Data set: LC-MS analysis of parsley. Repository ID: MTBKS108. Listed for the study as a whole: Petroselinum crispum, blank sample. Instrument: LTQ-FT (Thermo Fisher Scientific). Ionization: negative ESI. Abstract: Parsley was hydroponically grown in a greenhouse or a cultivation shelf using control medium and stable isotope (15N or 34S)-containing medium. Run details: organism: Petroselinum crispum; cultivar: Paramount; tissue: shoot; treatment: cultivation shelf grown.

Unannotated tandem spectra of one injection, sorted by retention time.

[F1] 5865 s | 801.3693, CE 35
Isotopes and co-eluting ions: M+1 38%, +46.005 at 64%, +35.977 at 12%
268.0762 3
269.0813 100
270.1140 23
311.1716 6
413.2809 2
443.2523 7
471.1200 1
545.2157 14
546.2598 7
563.1778 32
564.2231 11
651.4952 3
652.4683 3
669.4244 38
670.4688 30
766.5139 1
776.3231 1

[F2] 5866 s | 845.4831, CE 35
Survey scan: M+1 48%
535.5136 4
553.5521 15
681.6276 6
699.5344 100
781.0064 3

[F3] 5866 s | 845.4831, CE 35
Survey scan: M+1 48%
535.5895 3
536.6537 1
553.5504 15
554.6230 4
681.5656 7
682.6179 2
699.5767 100
700.5493 37

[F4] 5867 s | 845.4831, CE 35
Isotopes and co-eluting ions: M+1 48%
535.4738 2
536.5833 4
537.6008 1
553.5566 7
554.5900 13
555.6160 3
681.7303 2
682.6102 6
683.6063 2
699.7170 30
700.5698 100
701.6130 27
828.6928 1

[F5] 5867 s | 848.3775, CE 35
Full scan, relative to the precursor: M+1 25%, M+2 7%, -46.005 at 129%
517.4277 1
535.9647 2
537.5718 4
553.7365 4
554.5289 8
555.5812 13
556.6683 3
681.4214 1
682.4247 4
683.6105 7
684.4044 1
699.5580 10
700.7821 55
701.5863 100
702.6153 15
801.8555 2
802.6801 2
829.3873 3
830.6320 1

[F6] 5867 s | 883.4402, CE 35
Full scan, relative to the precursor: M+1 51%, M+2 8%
573.4996 2
591.6263 6
699.9290 1
719.0682 1
719.6815 17
737.5349 100
738.4354 1
795.6878 1
846.2272 2
865.6135 2
867.5418 1
883.4453 2

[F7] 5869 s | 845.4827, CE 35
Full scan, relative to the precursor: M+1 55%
535.5444 5
536.5825 1
553.5437 17
554.6425 6
681.5547 6
682.5004 2
699.5483 100
700.5369 37

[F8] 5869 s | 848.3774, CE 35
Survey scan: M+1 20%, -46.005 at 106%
537.5198 4
553.7044 4
554.8378 15
555.7307 8
556.6661 2
674.8696 1
682.4982 3
683.5373 7
699.6436 11
700.6371 49
701.5501 100
702.6268 11
751.5978 1
786.8314 2
802.5428 1
829.6130 6
830.3832 2

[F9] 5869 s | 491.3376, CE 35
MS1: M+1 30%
313.3573 36
445.4251 1
447.2799 1
454.1333 2
455.2028 3
456.3532 5
473.4065 100

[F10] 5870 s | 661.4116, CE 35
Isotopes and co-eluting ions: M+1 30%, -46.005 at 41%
201.2497 11
252.9882 15
261.3022 8
279.2479 11
298.2563 17
311.3295 7
377.9752 8
405.2011 69
407.1026 22
412.1769 8
421.3274 8
423.3560 100
427.5046 8
499.4622 14
515.5799 7
558.9734 29
563.1408 21
577.2056 13
585.4321 12
587.4644 10
593.1600 7
601.3017 23
607.1913 10
607.8736 14
614.5170 11
615.5608 59
618.0198 12
619.0436 8
620.4353 13
625.1536 48
626.4416 43
632.8303 11
639.3089 8
643.1039 22
643.8067 13
657.0766 13

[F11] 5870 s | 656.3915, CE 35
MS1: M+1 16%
199.1797 54
213.0613 5
214.1311 5
277.2621 100
316.8027 7
325.1079 3
327.0417 4
353.3169 4
369.0468 3
388.2858 4
390.3756 11
445.8907 5
461.3424 3
474.3535 91
480.3422 2
505.1397 4
506.4824 7
526.4518 3
534.6616 12
572.3867 18
575.7853 2
578.4557 6
579.1975 7
588.2619 19
594.6341 4
597.7813 7
600.1357 10
609.3337 10
610.4587 37
614.4260 9
616.1208 5
620.7430 4
628.2957 6
638.7272 12
639.7333 33
641.3912 30

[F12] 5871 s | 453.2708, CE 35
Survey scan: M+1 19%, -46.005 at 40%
407.3423 100
435.0999 6

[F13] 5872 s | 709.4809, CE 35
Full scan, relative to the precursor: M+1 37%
243.1955 2
257.0000 2
279.2654 100
280.2836 32
437.3163 1
447.3141 11
448.4530 3
467.5463 2
666.7153 2
692.2963 2
693.3644 2
702.1064 1

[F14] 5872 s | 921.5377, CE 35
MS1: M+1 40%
287.2876 1
347.3088 2
415.4478 4
431.4888 4
433.4912 6
487.3127 3
489.4019 5
505.5082 4
507.5569 10
694.9153 1
757.7432 7
758.6595 2
774.4066 2
775.5971 100
851.7708 2
860.0262 1
863.7535 2

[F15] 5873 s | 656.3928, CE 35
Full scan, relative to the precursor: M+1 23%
199.1476 100
315.7172 2
328.1322 9
329.2490 2
378.2352 2
387.4023 12
389.4724 12
390.4592 4
396.3901 6
402.7879 13
407.6766 2
412.5012 1
423.0887 3
440.4006 2
444.2783 2
456.7081 1
458.1875 5
474.3941 48
522.1232 5
531.8347 10
570.5258 14
572.2847 2
592.1763 6
594.7660 8
601.2598 6
610.4775 14
612.4484 8
613.4027 4
620.5099 9
637.2271 9
638.4202 10
640.4476 11
641.5448 30
647.1804 4

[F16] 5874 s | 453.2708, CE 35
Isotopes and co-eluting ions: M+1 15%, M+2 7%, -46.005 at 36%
407.3400 100
435.0233 5

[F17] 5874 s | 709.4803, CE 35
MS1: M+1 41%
279.2787 100
280.3450 22
429.1207 3
447.3602 17
448.4182 4
545.0045 1
690.9818 2
691.9057 3

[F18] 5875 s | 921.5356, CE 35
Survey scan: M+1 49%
347.3822 2
413.4041 3
415.1687 5
430.8691 2
431.4850 5
433.4172 6
477.5536 1
487.3106 8
489.3700 5
505.4844 9
507.3483 7
511.9033 2
614.6129 3
670.6428 1
757.6490 4
775.6115 100

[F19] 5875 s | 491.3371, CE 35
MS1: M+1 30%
313.3579 38
447.3933 2
454.1042 2
455.3174 1
456.1380 2
473.4211 100

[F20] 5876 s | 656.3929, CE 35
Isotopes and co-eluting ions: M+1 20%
199.2167 78
277.3099 100
341.7661 1
371.0762 4
378.2310 4
388.0881 6
389.3663 28
390.4412 4
396.2911 2
399.1401 10
421.4683 5
456.2968 3
458.4505 6
474.2551 68
492.1244 10
530.7800 3
541.0345 4
566.0809 3
567.7225 20
569.4249 4
570.2269 5
572.5250 2
588.3916 8
598.2036 5
598.8295 6
602.7299 2
610.4391 14
614.2554 5
614.9481 2
616.9979 3
618.2632 9
625.4586 4
638.4161 17
639.4595 3
641.2239 23

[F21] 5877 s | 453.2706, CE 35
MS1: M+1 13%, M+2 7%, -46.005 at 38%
407.3507 100
435.1965 3

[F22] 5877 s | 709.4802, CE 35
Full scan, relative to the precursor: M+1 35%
279.3035 100
280.3485 25
387.3266 4
429.4212 3
430.0624 2
447.4147 10
448.3943 3
599.3073 1
656.5472 1
664.3264 1
692.2629 3

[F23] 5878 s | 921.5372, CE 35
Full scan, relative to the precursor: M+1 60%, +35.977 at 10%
333.1205 1
413.4932 3
415.4158 2
431.3599 6
433.2986 6
487.4346 5
489.5226 6
505.3680 7
506.8307 3
507.5739 4
595.2358 1
627.1634 1
671.7839 2
715.6218 2
756.8811 1
757.7325 5
775.5375 100
790.5457 1
845.1262 3
884.7863 1
904.2676 2

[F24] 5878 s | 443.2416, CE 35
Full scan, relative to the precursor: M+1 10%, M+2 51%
178.9439 3
237.2369 2
253.1803 13
255.1107 4
261.1510 10
293.0649 19
295.2904 2
296.9959 2
313.3790 8
321.7771 5
327.3885 6
333.4143 8
335.7499 2
346.9980 12
351.1466 9
353.2197 51
356.8562 4
371.2564 6
374.3407 8
375.2766 12
379.2715 3
380.3438 13
385.4143 9
387.4529 75
390.2554 9
391.2566 7
397.2537 19
400.6693 3
407.3682 11
411.3609 3
412.0602 3
412.7718 5
415.8285 8
424.2792 29
425.4104 100
437.3702 4

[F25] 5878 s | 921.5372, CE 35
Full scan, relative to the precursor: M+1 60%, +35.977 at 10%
345.0320 2
413.1113 2
415.3815 8
416.3281 3
431.4761 11
432.4916 6
433.5122 16
434.2709 2
487.3117 11
488.4322 1
489.2681 7
489.9047 2
505.2238 28
506.2499 5
507.4598 10
508.3776 11
568.4391 1
591.4894 2
693.4184 1
757.5836 1
758.8743 5
766.8122 3
775.5645 86
776.5428 100
777.1836 1
822.4145 1
841.2234 2
846.6220 2
866.9209 3
875.6447 3
876.5632 1
902.5277 2
904.0710 3

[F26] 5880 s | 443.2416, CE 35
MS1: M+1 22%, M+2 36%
147.0268 5
170.9309 9
176.8925 7
201.2221 5
213.2384 5
215.0946 11
221.1577 9
235.1361 9
237.0828 5
255.2794 5
259.1806 8
289.2141 7
293.2019 7
325.0427 5
328.3735 4
335.1955 12
337.1419 5
347.3037 6
349.1587 4
353.4086 30
358.7884 10
368.3967 17
371.1959 15
375.1050 15
383.3802 5
385.2485 5
387.4208 100
388.4361 17
389.3134 31
390.3326 5
397.4194 18
398.3335 7
407.3000 27
408.3346 8
415.1996 41
425.0463 84

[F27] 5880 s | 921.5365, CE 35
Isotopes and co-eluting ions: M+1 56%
363.2460 1
413.2726 1
431.3785 4
487.3599 3
488.5798 10
489.4070 5
490.3287 5
505.5830 13
506.3866 4
507.4302 9
508.5442 8
667.1693 3
692.0936 2
757.7119 3
758.6796 2
766.5369 2
775.6483 55
776.6037 100
906.1122 2

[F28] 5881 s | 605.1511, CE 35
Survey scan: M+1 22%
224.9183 3
269.1449 100
270.0812 1
283.1054 2
293.0884 6
311.1289 6
312.1999 2
329.3439 1
349.1174 3
371.3056 1
439.3101 3
443.3672 7
451.9019 1
455.0867 2
461.3301 2
464.3334 1
467.8066 2
473.1680 32
474.0139 4
478.9533 4
529.5656 1
531.2802 4
543.3323 1
545.2653 40
558.4025 4
559.6741 2
560.4424 2
561.3568 4
563.2303 91
569.6713 1
570.3370 2
586.6978 11
587.4413 47
588.7252 4
601.3177 1

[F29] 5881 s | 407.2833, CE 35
329.4042 1
343.3787 2
389.3555 100

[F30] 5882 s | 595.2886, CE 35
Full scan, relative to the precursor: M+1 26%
217.0978 2
223.1136 25
240.9325 49
259.1472 5
271.0252 3
279.2635 21
290.9743 3
293.3440 10
301.2192 4
315.1695 100
325.3690 1
333.1379 9
340.1529 2
343.0560 3
358.3237 1
359.3899 1
391.1373 1
415.4373 7
431.3575 2
433.3290 4
503.3900 3
504.2335 1
519.1997 2
520.3766 2
523.1788 6
527.4661 6
531.1494 27
532.5292 3
549.2146 9
550.2930 1
551.4128 4
563.5588 6
576.5751 5
577.4882 13
578.4981 3
580.0153 1

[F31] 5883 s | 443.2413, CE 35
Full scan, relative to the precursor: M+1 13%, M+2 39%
163.1779 5
169.2083 5
171.1734 9
178.8300 15
225.0394 5
231.0212 4
236.9986 13
239.1966 6
243.0508 14
249.2584 12
283.3260 9
292.9207 8
297.3176 20
306.1114 4
311.1925 6
325.2673 26
335.2242 19
337.3309 38
345.2124 8
347.4236 7
352.0626 3
353.2728 31
355.3252 29
356.0380 4
359.2346 12
373.2385 3
380.4373 8
382.0879 10
388.2626 6
389.3493 50
397.3015 52
400.4322 14
406.4140 7
425.2726 100
426.0010 15
428.2174 16

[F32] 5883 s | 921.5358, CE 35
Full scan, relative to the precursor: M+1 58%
346.3563 3
413.3821 5
415.3229 2
431.3774 8
487.3852 3
488.2645 5
489.5997 6
490.3830 3
505.4025 6
506.4037 9
507.4150 8
508.4227 9
591.9270 1
602.5793 4
635.6697 3
647.7167 3
758.7811 3
765.0552 1
775.6513 51
776.6591 100
791.2354 1
823.5640 2
838.4776 1
846.8255 2
862.9050 2
876.4421 3

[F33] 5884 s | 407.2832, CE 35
329.2683 1
343.3389 2
389.3230 100

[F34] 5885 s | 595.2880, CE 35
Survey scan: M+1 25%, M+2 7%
222.9552 34
241.0362 66
253.2187 2
258.8641 11
264.0709 3
279.3169 37
293.1990 14
296.8834 3
301.0690 10
315.1538 100
316.1015 2
329.2830 2
333.1774 9
405.2946 3
407.3391 2
446.9705 3
459.4822 3
483.5562 5
493.5433 5
519.7343 3
520.6301 2
522.8150 8
527.3004 3
531.0634 6
533.8130 2
535.5441 2
541.1863 2
543.9454 2
551.3807 16
555.2672 2
557.3497 3
573.1949 4
576.5616 6
577.6803 19
578.5468 4
580.9600 3

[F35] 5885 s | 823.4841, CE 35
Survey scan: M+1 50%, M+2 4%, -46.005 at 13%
289.3425 13
345.3700 5
377.3857 6
395.1436 6
423.3979 8
427.4686 9
455.4579 9
494.2202 10
567.2366 4
568.8316 9
581.3998 6
586.5535 4
595.4257 4
598.4187 19
607.9254 9
625.3998 12
682.6472 7
694.2688 7
718.8822 6
724.9951 8
726.5866 5
736.0417 16
737.4612 22
743.1435 14
755.1882 4
763.0225 10
764.6135 4
765.6387 4
767.4041 6
776.9650 41
777.7351 9
786.6222 100
787.6934 78
788.8377 13
805.0863 56
805.8021 41

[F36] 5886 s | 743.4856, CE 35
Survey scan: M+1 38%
254.1455 1
256.2754 2
277.3261 2
279.2346 8
280.2303 8
285.1918 5
310.9872 2
403.3550 1
413.4924 2
414.3094 4
416.1479 2
429.4675 2
468.8236 2
475.2774 3
507.3658 15
508.3381 100
509.3679 70
548.4378 2
563.6838 2
577.0840 4
597.1923 1
599.6544 19
613.2206 5
639.6627 1
643.2136 2
681.0021 38
682.4214 2
699.4102 5
701.5165 20
704.5020 1
713.5628 6
727.3621 12

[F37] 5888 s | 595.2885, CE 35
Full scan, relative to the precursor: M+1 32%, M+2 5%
171.0670 2
175.1054 2
193.0081 3
223.1327 11
241.0705 33
254.1133 2
254.9676 6
259.2719 2
265.1533 2
283.0593 2
311.3220 1
315.1334 100
317.3409 1
333.0345 4
337.1638 1
339.2137 4
441.2953 1
453.2837 1
462.2647 2
464.2968 2
473.1134 2
519.4357 3
520.4479 2
526.6932 3
527.3034 4
531.0843 8
541.3421 5
548.5536 5
549.3077 7
550.4752 2
551.4307 13
559.2783 6
560.3611 3
576.2939 5
577.2355 20
578.4294 15

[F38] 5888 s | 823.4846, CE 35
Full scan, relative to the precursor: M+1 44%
293.2576 2
371.2416 2
431.7546 10
449.4646 2
463.2144 5
477.3931 2
487.1416 2
493.2995 6
519.7928 4
524.1956 3
539.4005 2
548.0188 4
552.1373 6
555.0475 6
579.6234 2
586.5820 2
625.6052 1
638.5197 6
639.6465 6
658.6780 2
691.3165 3
717.3569 6
720.6317 1
737.9553 2
739.5927 2
759.0069 5
776.5988 9
777.5649 9
786.6402 100
787.6484 75
788.6062 3
790.4506 8
804.3551 2
805.2719 67
806.3903 12
815.0963 7

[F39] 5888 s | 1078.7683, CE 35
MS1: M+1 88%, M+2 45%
554.0020 5
667.2339 3
748.4971 12
749.6327 36
750.6317 100
828.9642 1
864.7332 2
875.4363 3
952.6720 2
994.2817 2
1018.2671 3
1034.1731 2
1042.1919 2
1053.6962 1
1060.0031 13
1062.4630 6

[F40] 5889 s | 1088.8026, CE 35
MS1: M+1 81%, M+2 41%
419.3350 13
478.5010 4
487.2809 10
579.4646 10
667.5411 7
713.3372 13
745.1896 7
758.3540 32
759.4457 100
788.5941 19
789.6523 16
791.3839 8
832.9270 6
833.6490 38
835.6156 4
875.2577 3
893.5905 7
901.1509 3
943.3263 10
1014.8347 7
1043.1772 85
1043.9338 10
1045.0886 12
1046.3062 23
1071.5933 38
1079.8014 11
